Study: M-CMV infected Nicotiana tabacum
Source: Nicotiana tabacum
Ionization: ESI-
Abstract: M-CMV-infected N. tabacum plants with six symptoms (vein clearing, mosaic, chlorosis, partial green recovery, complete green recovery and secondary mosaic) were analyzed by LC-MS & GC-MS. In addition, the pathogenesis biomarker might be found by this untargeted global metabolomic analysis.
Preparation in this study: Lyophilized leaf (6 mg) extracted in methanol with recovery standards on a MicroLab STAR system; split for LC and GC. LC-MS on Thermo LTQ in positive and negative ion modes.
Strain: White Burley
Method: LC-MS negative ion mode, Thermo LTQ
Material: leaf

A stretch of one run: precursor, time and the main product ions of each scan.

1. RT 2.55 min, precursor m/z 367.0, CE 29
• 190.9,100.0
• 192.9,5.4
• 172.9,2.2

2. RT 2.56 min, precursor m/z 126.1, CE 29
• 125.9,100.0
• 125.0,16.6

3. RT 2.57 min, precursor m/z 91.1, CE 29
• 90.8,100.0
• 58.9,0.1
• 71.9,0.1

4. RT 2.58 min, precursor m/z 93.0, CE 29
• 92.7,100.0
• 59.9,0.1

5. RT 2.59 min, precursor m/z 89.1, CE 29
• 70.9,100.0
• 76.0,98.7

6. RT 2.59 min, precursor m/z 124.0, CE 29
• 61.6,100.0
• 123.9,91.0
• 79.6,71.3
• 104.9,27.9
• 103.9,10.5
• 91.3,7.3
• 92.8,6.9
• 60.7,4.6
• 91.9,4.1
• 106.0,4.0

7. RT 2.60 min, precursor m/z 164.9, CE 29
• 146.9,100.0
• 136.9,91.0
• 148.9,69.8
• 120.9,44.2
• 133.0,39.9
• 136.0,36.5
• 101.8,36.2
• 73.8,35.4
• 165.0,35.0
• 102.7,19.1

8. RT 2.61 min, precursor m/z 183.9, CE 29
• 166.0,100.0
• 88.8,88.1
• 164.8,79.0
• 138.8,63.8
• 139.9,35.6
• 140.9,26.0
• 155.0,21.9
• 120.8,21.6
• 147.0,20.9
• 146.0,19.1

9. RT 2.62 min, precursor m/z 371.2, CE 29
• 249.0,100.0
• 250.1,7.9
• 231.0,5.3
• 353.1,4.3
• 120.9,2.3

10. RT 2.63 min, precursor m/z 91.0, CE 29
• 90.8,100.0
• 89.1,1.2

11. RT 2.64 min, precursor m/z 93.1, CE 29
• 92.7,100.0
• 73.9,0.6
• 73.0,0.6
• 74.9,0.1

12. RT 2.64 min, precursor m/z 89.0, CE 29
• 88.8,100.0
• 58.9,0.3

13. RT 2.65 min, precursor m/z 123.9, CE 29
• 61.6,100.0
• 79.7,84.7
• 123.9,46.8
• 104.9,23.9
• 104.0,11.2
• 91.7,7.7
• 105.8,6.1
• 59.8,5.2
• 92.9,4.1
• 94.8,3.1

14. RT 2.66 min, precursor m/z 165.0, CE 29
• 149.0,100.0
• 137.0,99.7
• 146.9,81.3
• 101.8,65.6
• 120.7,64.0
• 132.9,46.9
• 136.0,44.2
• 100.8,38.5
• 74.8,35.9
• 73.8,33.4

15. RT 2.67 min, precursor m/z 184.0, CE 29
• 165.9,100.0
• 165.0,68.9
• 88.8,67.0
• 140.9,38.8
• 138.8,31.0
• 155.0,29.2
• 120.9,25.0
• 140.0,18.8
• 146.9,18.1
• 146.0,15.2

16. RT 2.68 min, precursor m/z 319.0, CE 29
• 137.9,100.0
• 184.0,77.0
• 181.9,34.0
• 301.2,8.6
• 183.0,8.3
• 275.0,7.8
• 257.0,6.2
• 140.0,3.4
• 185.0,3.0
• 123.0,2.9

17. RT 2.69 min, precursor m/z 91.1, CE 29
• 72.9,100.0
• 76.0,69.6

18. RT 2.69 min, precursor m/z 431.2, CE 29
• 269.1,100.0
• 160.9,29.0
• 270.1,8.5
• 323.0,5.6
• 220.9,5.6
• 178.9,3.5
• 159.0,2.5
• 143.1,2.3

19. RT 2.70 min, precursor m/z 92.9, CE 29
• 92.8,100.0
• 72.9,0.4
• 73.9,0.4

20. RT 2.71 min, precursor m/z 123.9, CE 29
• 61.8,100.0
• 123.9,79.7
• 79.7,74.4
• 104.8,24.4
• 103.9,15.2
• 92.9,9.7
• 105.9,8.0
• 59.7,7.2
• 78.9,6.8
• 91.9,3.4

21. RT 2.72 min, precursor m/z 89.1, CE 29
• 88.7,100.0
• 88.1,16.5

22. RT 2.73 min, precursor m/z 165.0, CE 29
• 136.8,100.0
• 146.8,71.7
• 148.9,53.8
• 120.9,44.4
• 101.7,44.4
• 165.0,40.3
• 136.0,34.5
• 132.9,31.0
• 74.8,28.2
• 73.8,23.2

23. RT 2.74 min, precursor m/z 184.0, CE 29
• 165.8,100.0
• 164.9,81.8
• 88.8,70.2
• 138.9,38.7
• 121.0,24.5
• 141.0,21.4
• 145.9,20.8
• 140.0,16.9
• 146.8,15.7
• 155.0,15.6

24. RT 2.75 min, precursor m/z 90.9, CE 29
• 90.6,100.0
• 70.9,0.2
• 71.9,0.1
• 61.0,0.1
• 75.9,0.1

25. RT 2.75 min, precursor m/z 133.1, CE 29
• 132.9,100.0
• 114.6,4.3
• 88.9,1.2

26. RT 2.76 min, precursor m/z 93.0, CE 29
• 92.8,100.0
• 73.0,0.4
• 91.1,0.2

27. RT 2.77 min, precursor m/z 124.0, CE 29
• 61.7,100.0
• 123.9,73.4
• 79.9,53.6
• 104.9,29.4
• 79.2,26.6
• 103.8,13.2
• 105.9,9.4
• 91.9,8.5
• 91.0,8.3
• 92.8,4.0

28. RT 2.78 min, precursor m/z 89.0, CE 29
• 88.6,100.0
• 61.0,0.1

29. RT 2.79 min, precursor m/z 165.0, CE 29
• 136.9,100.0
• 146.9,73.7
• 148.8,62.5
• 120.8,53.5
• 101.9,41.4
• 135.8,40.4
• 92.8,40.3
• 132.8,40.3
• 164.9,37.9
• 74.8,27.3

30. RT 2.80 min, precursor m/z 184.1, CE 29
• 165.0,100.0
• 88.8,76.8
• 166.0,72.8
• 138.9,32.5
• 154.9,23.6
• 140.0,23.4
• 120.9,18.4
• 167.1,17.7
• 146.9,16.1
• 146.0,15.8

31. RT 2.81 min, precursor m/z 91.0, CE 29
• 90.8,100.0
• 88.9,1.0
• 73.0,0.3
• 71.0,0.1

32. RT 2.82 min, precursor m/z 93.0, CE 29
• 92.8,100.0
• 92.0,5.2

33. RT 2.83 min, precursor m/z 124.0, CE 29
• 79.5,100.0
• 61.7,97.0
• 123.8,77.6
• 104.9,33.5
• 103.9,15.7
• 61.0,11.1
• 91.9,11.0
• 59.8,10.0
• 92.9,9.0
• 106.0,7.2

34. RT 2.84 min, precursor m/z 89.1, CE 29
• 88.7,100.0
• 87.9,13.1

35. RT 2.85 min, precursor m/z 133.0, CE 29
• 133.0,100.0
• 114.9,4.8
• 100.9,0.7

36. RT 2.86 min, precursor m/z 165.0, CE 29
• 136.8,100.0
• 147.0,61.4
• 148.7,60.0
• 132.9,40.4
• 101.8,37.6
• 59.8,36.6
• 164.9,28.9
• 120.8,28.3
• 73.8,25.7
• 135.8,22.4

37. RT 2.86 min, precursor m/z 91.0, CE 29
• 90.9,100.0
• 89.9,11.8

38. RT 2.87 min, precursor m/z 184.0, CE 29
• 164.9,100.0
• 88.8,97.0
• 138.8,52.6
• 165.9,42.7
• 154.9,40.9
• 144.8,29.3
• 146.1,27.7
• 120.9,26.7
• 147.0,26.7
• 141.0,25.3

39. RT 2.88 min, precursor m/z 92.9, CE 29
• 92.8,100.0
• 91.7,6.3

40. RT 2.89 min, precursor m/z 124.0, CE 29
• 61.7,100.0
• 79.6,57.2
• 123.9,44.9
• 104.9,25.3
• 92.0,6.4
• 103.9,5.4
• 59.7,5.1
• 105.9,4.0
• 90.9,3.5
• 92.9,2.9

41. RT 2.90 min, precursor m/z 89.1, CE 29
• 88.7,100.0
• 75.9,0.1
• 77.1,0.1

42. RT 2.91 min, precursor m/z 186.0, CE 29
• 168.0,100.0
• 166.9,68.6
• 123.9,41.2
• 147.1,37.4
• 148.1,36.9
• 124.8,30.0
• 140.8,21.3
• 90.8,21.0
• 115.9,19.3
• 165.8,19.3

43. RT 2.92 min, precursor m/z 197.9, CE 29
• 180.9,100.0
• 197.9,3.8

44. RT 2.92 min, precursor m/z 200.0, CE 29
• 182.9,100.0
• 181.9,34.4
• 184.0,6.0
• 71.8,2.4
• 200.1,2.4

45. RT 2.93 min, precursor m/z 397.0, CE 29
• 198.0,100.0

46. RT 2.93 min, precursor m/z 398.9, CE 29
• 197.9,100.0
• 198.9,57.0
• 199.9,39.7

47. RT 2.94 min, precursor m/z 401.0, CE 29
• 200.0,100.0
• 198.0,44.7
• 199.0,38.5
• 200.9,35.7
• 269.0,27.3
• 293.0,3.5
• 161.0,3.1
• 148.7,2.7

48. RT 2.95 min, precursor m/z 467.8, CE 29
• 197.9,100.0
• 180.9,11.5

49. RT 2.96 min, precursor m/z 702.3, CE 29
• 670.3,100.0
• 626.4,71.3
• 519.3,40.2
• 684.3,34.4
• 671.4,31.3
• 487.3,30.1
• 627.5,25.4
• 685.4,11.8
• 520.4,9.9
• 488.3,7.1

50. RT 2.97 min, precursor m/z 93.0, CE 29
• 92.8,100.0
• 60.8,1.1

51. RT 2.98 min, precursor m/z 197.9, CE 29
• 180.8,100.0
• 181.9,8.3
• 71.7,2.3

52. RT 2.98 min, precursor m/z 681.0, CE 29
• 519.0,100.0
• 357.1,7.7

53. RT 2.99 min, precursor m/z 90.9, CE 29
• 90.8,100.0
• 58.9,0.2
• 72.9,0.2
• 72.0,0.2

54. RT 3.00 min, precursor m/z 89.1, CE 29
• 88.8,100.0
• 75.9,0.1
• 58.9,0.1

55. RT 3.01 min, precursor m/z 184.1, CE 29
• 166.0,100.0
• 88.8,81.4
• 164.9,76.1
• 138.9,43.5
• 139.8,29.9
• 146.0,22.3
• 146.9,20.5
• 120.8,19.0
• 140.9,17.6
• 119.8,15.7

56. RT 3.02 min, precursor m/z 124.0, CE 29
• 61.6,100.0
• 79.6,93.1
• 123.9,75.3
• 104.8,38.4
• 92.8,10.5
• 103.8,7.6
• 91.8,7.2
• 105.8,7.1
• 59.9,3.6
• 80.6,3.3

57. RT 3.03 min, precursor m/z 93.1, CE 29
• 92.7,100.0
• 64.0,0.1

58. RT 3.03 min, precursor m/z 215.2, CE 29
• 197.1,100.0
• 198.1,12.0
• 127.8,3.9

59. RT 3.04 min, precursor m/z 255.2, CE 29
• 239.9,100.0
• 255.2,84.1
• 167.9,47.9
• 212.0,33.9
• 211.1,15.6
• 241.1,14.0
• 237.3,9.0
• 171.1,4.9
• 168.9,3.8
• 213.2,3.7

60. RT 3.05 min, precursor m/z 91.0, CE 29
• 90.8,100.0
• 88.9,0.7

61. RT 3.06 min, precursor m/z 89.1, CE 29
• 88.8,100.0
• 74.9,0.4
• 75.9,0.1

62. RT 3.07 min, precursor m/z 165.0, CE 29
• 136.8,100.0
• 148.8,66.7
• 146.8,62.2
• 120.8,38.0
• 132.8,37.5
• 164.9,31.4
• 92.6,28.1
• 135.9,25.2
• 74.9,23.1
• 73.8,22.2

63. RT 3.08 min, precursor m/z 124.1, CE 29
• 61.7,100.0
• 79.6,74.3
• 123.9,50.3
• 104.9,23.4
• 103.8,13.2
• 91.9,8.4
• 105.9,7.7
• 59.7,6.0
• 92.8,5.9
• 90.9,2.7

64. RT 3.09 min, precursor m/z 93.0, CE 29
• 92.9,100.0
• 91.8,6.3

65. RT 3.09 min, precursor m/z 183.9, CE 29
• 164.8,100.0
• 88.7,81.9
• 165.8,66.2
• 138.9,49.2
• 146.8,33.6
• 145.9,31.7
• 140.9,24.6
• 119.9,24.4
• 155.0,22.2
• 140.1,21.5

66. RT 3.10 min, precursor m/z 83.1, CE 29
• 82.7,100.0

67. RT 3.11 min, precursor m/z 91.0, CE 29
• 90.7,100.0
• 88.9,1.0
• 76.9,0.2
• 72.0,0.1

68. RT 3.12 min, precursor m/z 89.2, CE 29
• 88.8,100.0
• 58.9,0.2

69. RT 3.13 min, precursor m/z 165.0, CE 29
• 136.9,100.0
• 148.7,72.3
• 147.1,53.7
• 120.7,45.3
• 101.7,36.1
• 132.9,34.1
• 136.0,32.7
• 92.9,29.0
• 164.9,26.6
• 73.9,24.7

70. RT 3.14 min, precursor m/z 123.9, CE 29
• 61.7,100.0
• 123.8,45.8
• 79.8,33.5
• 104.9,32.7
• 79.1,20.8
• 91.9,8.7
• 59.8,6.4
• 103.7,6.2
• 90.6,6.1
• 105.8,5.2

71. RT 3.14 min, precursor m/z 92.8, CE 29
• 92.7,100.0
• 91.9,12.0

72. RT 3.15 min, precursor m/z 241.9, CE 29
• 224.8,100.0
• 225.8,6.6

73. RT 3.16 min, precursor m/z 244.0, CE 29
• 226.8,100.0
• 225.8,9.5
• 227.9,3.9

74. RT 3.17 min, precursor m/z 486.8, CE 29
• 242.0,100.0
• 243.9,86.6
• 243.0,12.6
• 225.0,4.9
• 227.0,4.1

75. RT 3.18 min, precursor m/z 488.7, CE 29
• 243.8,100.0
• 241.9,81.8
• 242.8,36.2
• 245.0,34.5
• 227.0,2.6

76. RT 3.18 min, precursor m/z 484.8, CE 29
• 241.9,100.0
• 224.9,4.4

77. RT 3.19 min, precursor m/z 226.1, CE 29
• 180.9,100.0
• 182.0,38.3
• 182.9,4.2
• 179.0,2.4
• 124.9,2.3

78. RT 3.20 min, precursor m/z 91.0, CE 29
• 90.7,100.0
• 76.0,0.1

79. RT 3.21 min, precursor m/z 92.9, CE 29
• 92.8,100.0
• 71.9,0.1

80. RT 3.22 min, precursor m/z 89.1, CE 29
• 88.7,100.0
• 87.9,12.0

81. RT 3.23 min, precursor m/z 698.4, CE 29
• 666.3,100.0
• 667.3,37.2

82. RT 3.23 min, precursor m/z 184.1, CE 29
• 164.9,100.0
• 165.8,94.9
• 88.9,85.9
• 145.9,51.6
• 138.9,51.0
• 141.0,31.8
• 120.9,30.6
• 124.0,28.9
• 115.8,25.7
• 154.9,22.8

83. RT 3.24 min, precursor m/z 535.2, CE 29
• 503.3,100.0
• 504.3,18.0
• 517.3,6.3

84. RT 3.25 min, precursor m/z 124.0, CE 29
• 61.6,100.0
• 123.8,84.8
• 79.6,71.1
• 104.8,33.2
• 103.9,8.2
• 59.8,6.9
• 91.8,5.3
• 105.8,4.8
• 92.7,4.8
• 90.9,3.9

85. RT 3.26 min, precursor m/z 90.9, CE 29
• 90.9,100.0
• 88.9,0.7

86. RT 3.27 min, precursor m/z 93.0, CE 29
• 92.7,100.0
• 60.9,0.8
• 74.0,0.3
• 89.9,0.1
• 58.9,0.1
• 62.0,0.1

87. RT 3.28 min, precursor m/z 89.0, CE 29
• 88.8,100.0
• 71.0,0.2
• 76.0,0.1

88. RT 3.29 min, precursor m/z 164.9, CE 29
• 136.9,100.0
• 146.8,64.5
• 132.6,54.1
• 148.9,52.8
• 164.9,34.7
• 120.9,31.7
• 101.9,23.2
• 135.8,22.3
• 92.8,18.2
• 73.8,17.5

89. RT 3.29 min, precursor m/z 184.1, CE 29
• 165.9,100.0
• 88.9,64.4
• 164.8,60.2
• 139.0,36.4
• 139.9,30.1
• 120.8,22.3
• 147.0,18.5
• 141.0,18.4
• 120.0,16.0
• 92.9,13.7

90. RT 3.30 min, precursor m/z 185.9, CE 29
• 167.0,100.0
• 167.9,53.9
• 123.7,50.2
• 165.9,46.9
• 147.9,38.5
• 91.7,37.9
• 124.9,34.5
• 141.0,30.5
• 147.0,28.9
• 90.8,26.8

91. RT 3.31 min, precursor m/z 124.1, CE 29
• 61.6,100.0
• 79.8,69.2
• 104.8,50.8
• 123.9,50.2
• 79.2,24.1
• 104.0,20.9
• 91.8,14.3
• 90.9,8.5
• 92.9,7.4
• 59.8,5.4

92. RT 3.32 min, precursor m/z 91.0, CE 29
• 90.8,100.0
• 77.0,0.3
• 74.9,0.1

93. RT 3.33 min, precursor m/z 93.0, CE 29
• 92.7,100.0
• 60.8,1.1

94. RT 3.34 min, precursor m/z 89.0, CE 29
• 88.8,100.0
• 59.0,0.1

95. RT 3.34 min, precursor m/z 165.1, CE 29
• 136.9,100.0
• 146.9,93.5
• 148.9,76.9
• 136.3,68.9
• 132.9,59.0
• 120.9,49.5
• 73.8,43.6
• 92.8,40.5
• 164.9,34.8
• 101.9,32.5

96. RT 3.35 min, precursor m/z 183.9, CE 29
• 165.9,100.0
• 164.9,71.5
• 138.9,61.6
• 88.8,56.5
• 139.9,28.9
• 120.9,27.6
• 146.0,22.9
• 147.0,22.9
• 119.9,20.9
• 90.8,20.7

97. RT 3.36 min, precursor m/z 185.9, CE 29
• 166.9,100.0
• 168.0,51.6
• 147.9,36.3
• 165.9,35.8
• 147.0,30.2
• 125.0,29.0
• 141.0,23.9
• 123.9,19.7
• 90.7,19.2
• 146.0,15.6

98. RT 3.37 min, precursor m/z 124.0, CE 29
• 61.6,100.0
• 79.8,75.6
• 123.8,68.3
• 104.8,31.0
• 78.9,19.4
• 103.8,12.4
• 92.8,11.0
• 90.7,10.5
• 59.8,6.2
• 105.9,4.1

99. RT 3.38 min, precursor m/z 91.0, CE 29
• 90.8,100.0
• 89.0,0.7
• 60.9,0.2
• 72.9,0.1

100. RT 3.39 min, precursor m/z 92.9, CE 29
• 92.8,100.0
• 72.9,0.7
• 60.9,0.5
